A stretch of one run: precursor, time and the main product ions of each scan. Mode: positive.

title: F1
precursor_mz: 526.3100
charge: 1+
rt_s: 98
peak_mz: [341.2430,385.2169,421.2918,508.2262,509.3320,517.9803]
h: [184,121,49,999,205,41]

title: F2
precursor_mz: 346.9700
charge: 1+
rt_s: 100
peak_mz: [108.0436,254.0430,269.9763,302.3699,311.0385,329.0479]
h: [999,83,86,46,48,262]

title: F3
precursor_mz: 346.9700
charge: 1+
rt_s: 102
peak_mz: [108.0353,239.1079,240.1338,283.2572,287.2199,291.1028,300.9711,311.2354,328.9842,330.1133]
h: [115,52,53,49,112,63,102,49,999,174]

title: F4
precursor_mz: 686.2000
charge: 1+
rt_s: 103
peak_mz: [221.0090,281.0606,340.9567,343.0620,355.1314,356.1723,356.9955,367.2602,429.0694,430.0919,431.0570,447.4932,501.4884,588.5198,599.3959,616.9492,624.4684,642.3477,659.9618,667.5526,668.3432,669.2350,674.3317,677.1824,678.1943,680.3403]
h: [51,40,107,85,147,56,158,57,409,303,999,70,59,52,62,40,57,88,54,63,469,225,592,69,61,44]

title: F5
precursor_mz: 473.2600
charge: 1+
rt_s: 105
peak_mz: [287.1407,313.1552,341.1184,342.2949,343.2610,345.1928,357.2860,361.1402,373.2396,374.3208,375.2198,393.3747,410.2508,411.3092,413.0883,416.3121,417.1829,429.2709,430.1371,431.1781,431.9162,435.2427,437.2358,455.2522,456.2036,458.9755,464.0468,464.8652]
h: [56,43,49,72,64,45,58,53,64,69,186,55,50,90,389,182,318,208,102,183,66,47,207,999,547,78,402,411]

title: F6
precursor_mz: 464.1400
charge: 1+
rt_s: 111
peak_mz: [160.1955,244.8674,290.0893,313.8442,321.0797,404.9341,433.5315,438.9829,445.9996]
h: [264,249,241,286,291,999,334,276,671]

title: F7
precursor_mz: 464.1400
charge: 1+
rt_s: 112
peak_mz: [197.0501,389.1537,404.1606,429.1123,436.4464,446.1148,447.1635,455.0125,458.2117,458.9492]
h: [42,43,60,155,50,999,647,190,59,63]

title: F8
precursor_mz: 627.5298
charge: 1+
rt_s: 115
peak_mz: [269.2063,341.2907,442.3829,529.4600,567.4628,583.1914,606.3493,609.3326,610.3156,615.5495,616.3610,619.0741]
h: [44,999,50,54,40,50,48,249,249,207,99,87]

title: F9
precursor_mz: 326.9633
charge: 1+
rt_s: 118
peak_mz: [133.0845,174.9922,250.9758,267.2330,308.2431,309.1714]
h: [66,110,999,48,68,230]

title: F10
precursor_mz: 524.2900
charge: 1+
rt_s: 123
peak_mz: [339.2675,419.3338,481.3004,506.1912,507.1197]
h: [500,51,45,999,187]

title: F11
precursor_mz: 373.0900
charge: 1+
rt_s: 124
peak_mz: [187.1276,355.1288,356.1293,357.0695]
h: [41,307,80,999]

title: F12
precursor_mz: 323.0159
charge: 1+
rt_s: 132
peak_mz: [98.9833,175.0009,251.0316,295.0216,296.0206,304.0215,305.0248,305.1670,323.0154]
h: [17,6,33,43,5,128,55,7,999]

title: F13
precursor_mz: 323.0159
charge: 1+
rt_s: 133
peak_mz: [210.9462,225.1231,239.1147,263.1707,267.1020,275.3400,277.1665,278.9542,280.2018,287.3378,304.2507,305.1367,306.0405]
h: [83,76,45,91,66,45,55,46,58,88,134,999,200]

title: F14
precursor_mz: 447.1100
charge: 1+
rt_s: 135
peak_mz: [289.1320,343.0697,428.1816,429.1657,430.1732,431.0845]
h: [43,53,45,279,149,999]

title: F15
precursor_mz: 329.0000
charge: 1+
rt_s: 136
peak_mz: [175.0247,176.9918,215.1882,250.9349,252.9668,255.1513,269.0720,310.2004,311.1706,312.1852]
h: [101,49,62,461,999,41,67,57,599,52]

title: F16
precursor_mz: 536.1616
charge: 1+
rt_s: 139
peak_mz: [149.0436,167.0541,221.0823,223.0618,239.0927,281.0488,299.0592,341.0150,344.9734,359.0256,415.0329,520.9135]
h: [474,144,91,82,65,647,999,67,223,145,355,131]

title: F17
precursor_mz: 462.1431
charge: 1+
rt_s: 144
peak_mz: [406.1847,418.2206,427.0448,444.1532,445.0825,452.6523,453.4175,462.1422]
h: [55,91,75,552,999,57,56,426]

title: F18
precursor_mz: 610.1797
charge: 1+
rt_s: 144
peak_mz: [91.0566,149.0436,167.0536,221.0823,239.0931,281.0485,285.0072,299.0588,344.9736,355.0665,400.9804,415.0331,418.9900]
h: [42,124,40,245,129,112,361,188,58,999,87,67,65]

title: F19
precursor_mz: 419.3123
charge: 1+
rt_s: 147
peak_mz: [127.1270,148.9189,265.2916,275.0940,293.1696,359.2448,363.2309,373.3728,401.1295,402.1529,403.0508,410.4393]
h: [70,43,144,189,93,53,390,57,421,999,41,54]

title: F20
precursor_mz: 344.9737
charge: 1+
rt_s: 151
peak_mz: [315.0707,326.2013,327.1334,328.2783,329.0415]
h: [52,128,999,118,154]

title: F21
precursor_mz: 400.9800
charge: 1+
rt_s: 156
peak_mz: [129.0431,199.0974,201.0230,219.1057,227.1537,255.1912,265.1109,283.2037,287.2954,299.1462,300.1914,301.0854,311.1485,327.0205,329.0966,341.1028,345.0209,357.1331,359.0162,363.6954,365.2623,379.3278,380.3730,383.2000,384.2171,385.9515,391.9818,392.7610]
h: [103,49,635,81,58,178,58,103,68,131,254,134,158,54,984,190,42,84,77,46,92,45,50,999,293,304,53,109]

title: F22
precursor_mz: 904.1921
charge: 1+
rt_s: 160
peak_mz: [412.1836,513.9571,562.6619,589.6049,624.4290,696.4429,705.4587,716.2500,724.3392,760.7160,800.4431,817.5426,825.9861,833.1462,842.5125,845.1260,848.5289,860.4067,862.4185,869.3044,873.9679,877.2974,882.1403,886.0623,887.1713,894.1779,895.1986,896.4338]
h: [106,84,89,84,178,116,161,82,87,76,122,140,109,86,85,181,74,256,121,413,159,165,146,676,999,128,125,87]

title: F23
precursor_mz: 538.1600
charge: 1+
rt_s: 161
peak_mz: [149.0435,151.0401,167.0536,170.0585,281.0487,282.0495,283.0461,299.0591,300.0591,301.0564,344.9734,346.9711,353.2675,361.0220,417.0304,460.9461,474.0594,491.0836,492.0870,502.0508,503.0513,509.0925,510.0966,519.0761,520.0795,521.0627,521.9128,522.9095]
h: [611,161,185,150,413,198,574,908,317,806,97,283,107,191,450,338,136,508,280,999,163,368,210,160,366,132,481,343]

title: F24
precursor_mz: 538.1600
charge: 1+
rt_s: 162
peak_mz: [281.0009,282.9731,433.2749,505.1046,519.1849,520.1073,521.0851,528.9572]
h: [49,118,71,310,79,590,999,48]

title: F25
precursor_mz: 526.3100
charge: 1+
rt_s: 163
peak_mz: [341.3171,385.2715,421.2668,482.1442,504.8896,507.4645,508.2816,509.2188,517.2944,518.0393]
h: [248,82,47,48,47,55,999,225,77,77]

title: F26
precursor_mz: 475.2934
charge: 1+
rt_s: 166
peak_mz: [363.2266,415.2633,416.2559,419.2402,431.2642,432.1846,457.2839,458.2083,466.2871]
h: [74,50,147,999,79,41,197,90,75]

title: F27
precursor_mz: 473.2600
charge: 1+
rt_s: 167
peak_mz: [124.9311,172.7915,192.9807,310.8732,328.7183,413.0739,456.0644]
h: [266,237,238,269,252,999,260]

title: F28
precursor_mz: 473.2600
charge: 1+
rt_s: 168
peak_mz: [324.9441,341.3819,343.0735,350.1686,369.2033,375.2662,377.6796,381.1591,383.3025,397.3012,399.2154,413.0488,414.9617,417.2549,428.0523,429.2023,430.3504,431.1158,438.3700,441.6893,451.7111,455.1597,456.2167,457.1668,459.1299,463.7025,464.7536,465.3921]
h: [69,41,43,62,51,141,41,60,48,56,52,356,48,156,100,177,50,358,100,44,77,999,567,86,164,231,50,63]

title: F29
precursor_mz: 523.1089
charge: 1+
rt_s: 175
peak_mz: [184.1224,338.2457,479.2904,500.4059,504.3797,505.1537,506.1326,507.2677,511.8262,513.9936,514.7307]
h: [76,45,90,59,279,999,188,44,86,86,73]

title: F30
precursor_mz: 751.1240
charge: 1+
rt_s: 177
peak_mz: [364.2764,467.7775,485.4028,566.4779,644.6415,653.6507,663.5361,707.4078,715.3206,716.1882,732.4156,733.8932,734.9011,737.3824]
h: [55,66,58,45,45,108,40,77,41,349,118,999,54,65]

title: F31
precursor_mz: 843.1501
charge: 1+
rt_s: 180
peak_mz: [411.0572,412.0413,808.1116]
h: [736,999,333]

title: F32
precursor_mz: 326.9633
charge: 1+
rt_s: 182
peak_mz: [95.0854,98.9835,133.0856,153.0680,174.9906,233.0351,268.9748,285.0075,308.0594,311.9373,326.9618]
h: [15,246,10,13,28,22,11,16,27,20,999]

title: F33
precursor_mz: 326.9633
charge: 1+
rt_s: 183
peak_mz: [133.0885,174.9324,177.1324,250.9773,267.1580,271.2416,283.1382,291.1849,297.0217,308.2367,309.2358,310.1070]
h: [64,82,41,999,62,47,43,54,48,76,395,57]

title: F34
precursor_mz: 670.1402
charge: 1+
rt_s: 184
peak_mz: [572.4902,649.1903,651.4835,652.3255,653.1369,661.4999]
h: [56,60,79,287,999,42]

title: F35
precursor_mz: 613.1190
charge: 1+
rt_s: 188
peak_mz: [200.9827,223.1034,281.0897,283.0913,327.3590,355.1200,356.0637,357.0626,358.0395,363.3870,374.0483,483.5804,515.4225,551.5366,569.3597,578.3770,579.3268,580.2364,583.3561,594.4500,595.2238,596.1895,596.9779,601.2381,604.2389,605.0708]
h: [127,43,88,85,58,424,770,794,999,48,70,42,104,49,84,80,41,106,65,189,558,437,260,177,192,104]

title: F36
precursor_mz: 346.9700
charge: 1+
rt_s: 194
peak_mz: [108.0435,109.0467,239.0801,254.0429,269.9752,311.0396,329.0483,346.9705]
h: [999,54,48,77,130,90,133,59]

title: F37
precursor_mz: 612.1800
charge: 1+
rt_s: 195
peak_mz: [91.0569,149.0435,151.0399,167.0534,221.0826,222.0821,223.0792,239.0937,240.0930,241.0889,281.0486,282.0500,283.0460,285.0074,286.0072,287.0040,299.0592,300.0590,301.0552,346.9742,355.0670,356.0678,357.0643,402.9789,417.0300,420.9890,595.9310]
h: [80,188,51,46,263,79,138,141,42,74,131,65,76,301,114,250,137,48,168,41,530,360,999,102,80,82,51]

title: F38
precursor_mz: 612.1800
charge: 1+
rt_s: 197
peak_mz: [221.0608,281.0424,355.0409,356.0033,357.0244,373.0221,579.1261,594.2413,595.1626,601.0355,612.1777]
h: [47,48,615,335,999,59,87,120,179,58,54]

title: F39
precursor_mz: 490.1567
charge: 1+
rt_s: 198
peak_mz: [297.1222,311.2374,353.1941,355.2742,356.2405,373.2174,392.3094,401.9724,413.8783,416.0990,418.4239,425.8657,428.2199,430.1372,431.1671,443.2608,448.1667,454.4092,455.2215,459.7527,462.0630,468.3331,472.0623,473.2146,474.0107,479.0830,481.2406,482.0393]
h: [44,43,43,117,46,473,45,86,47,66,42,55,64,120,76,63,44,130,153,117,74,108,636,999,43,44,544,201]

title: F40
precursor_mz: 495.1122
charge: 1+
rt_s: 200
peak_mz: [184.0771,289.2479,327.1493,349.4077,366.1660,377.2529,380.4178,395.3059,401.7271,433.2458,435.3080,438.0975,439.2589,449.3508,451.2994,453.1273,454.2577,458.4118,467.2986,476.3904,477.3045,478.2988,479.0840,486.4286]
h: [58,40,98,69,49,82,74,46,62,63,78,45,105,58,100,144,108,74,43,272,999,250,47,371]

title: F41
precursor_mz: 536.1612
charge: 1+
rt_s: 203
peak_mz: [149.0436,167.0540,221.0826,223.0618,239.0928,281.0489,299.0593,341.0146,344.9732,359.0254,415.0328,520.9139]
h: [432,127,103,89,52,631,999,70,243,163,363,105]

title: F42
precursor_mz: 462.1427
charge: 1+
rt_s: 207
peak_mz: [402.0288,444.0806,445.1115,452.9888]
h: [45,312,999,56]

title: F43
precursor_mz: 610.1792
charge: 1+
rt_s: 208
peak_mz: [149.0436,167.0539,221.0824,239.0926,281.0488,285.0070,299.0591,344.9734,355.0665,400.9811,415.0321,418.9917]
h: [125,42,279,147,139,378,212,58,999,92,81,74]

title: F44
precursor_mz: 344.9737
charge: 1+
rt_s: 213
peak_mz: [326.0587,327.0909,328.7139]
h: [125,999,272]

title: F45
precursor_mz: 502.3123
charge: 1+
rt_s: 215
peak_mz: [121.0274,149.9066,156.9473,167.1431,176.1488,218.0851,345.1436,351.0249,358.4348,376.3492,395.0635,409.1009,485.1208]
h: [517,134,394,127,116,142,124,121,121,121,366,498,999]

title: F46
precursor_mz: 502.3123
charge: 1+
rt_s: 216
peak_mz: [221.0269,281.0850,308.8656,356.9928,361.2798,366.8999,387.0987,413.9795,415.1862,417.0412,417.9214,427.3972,440.6524,458.3166,459.3227,460.3947,466.1411,467.2334,472.3642,474.1660,483.3193,484.3370,485.3389,486.2211,493.4486,494.3774,496.3456,502.3096]
h: [67,202,80,69,546,205,82,89,240,139,202,75,64,137,125,96,162,112,67,115,96,999,934,99,585,67,180,644]

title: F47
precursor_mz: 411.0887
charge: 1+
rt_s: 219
peak_mz: [223.1556,274.8568,287.3350,293.0673,311.2817,319.8112,325.9018,327.1976,351.1742,357.2251,365.3185,366.2533,367.2902,369.1515,369.7945,375.1620,381.1550,383.3065,384.3845,393.1108,394.1697,401.9069,402.6931]
h: [41,213,44,42,72,137,154,88,69,40,89,98,140,344,49,56,65,78,55,999,287,292,77]

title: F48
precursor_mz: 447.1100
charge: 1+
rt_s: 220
peak_mz: [91.0567,97.8976,107.9658,115.0531,149.0205,149.0435,151.0406,181.8632,226.0106,294.1219,326.9791,342.0168,343.0131,359.0221,360.0233,361.0226,389.2202,400.0649]
h: [69,47,102,49,112,308,79,50,60,51,75,68,482,130,131,999,55,53]

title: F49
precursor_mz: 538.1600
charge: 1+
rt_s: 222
peak_mz: [149.0435,150.0419,151.0400,167.0539,221.0818,223.0632,225.0549,239.0940,281.0486,282.0489,283.0456,299.0589,300.0591,301.0562,343.0133,344.9724,345.9745,346.9707,359.0232,360.0262,361.0224,415.0325,416.0323,417.0309,460.9468,520.0181,521.9135,522.9103]
h: [693,80,203,228,105,121,48,41,513,233,636,873,403,999,114,135,117,366,72,66,227,108,104,549,140,43,134,110]

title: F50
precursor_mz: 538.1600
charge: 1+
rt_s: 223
peak_mz: [280.9729,282.9960,505.0786,520.3735,521.1449]
h: [66,121,360,137,999]

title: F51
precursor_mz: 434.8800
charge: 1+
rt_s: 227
peak_mz: [208.8724,210.9070,281.1921,298.7727,320.9238,322.8686,324.9366,349.8003,399.1999,405.0513,416.1706,417.2058,418.2875,425.1701,426.1093]
h: [50,72,48,57,273,999,275,72,62,41,225,310,47,83,113]

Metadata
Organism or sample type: Homo sapiens
MS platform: LTQ Orbitrap Velos
Preparation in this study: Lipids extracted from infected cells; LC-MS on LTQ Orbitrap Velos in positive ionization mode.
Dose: MOI 5
Treatment: icSARS-CoV delta ORF6 mutant infection
Method: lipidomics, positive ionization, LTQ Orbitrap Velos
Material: cells
Strain: 2B4
Time: 48 h post-infection
Study: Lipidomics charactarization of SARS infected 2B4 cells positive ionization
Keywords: proteomics
MassIVE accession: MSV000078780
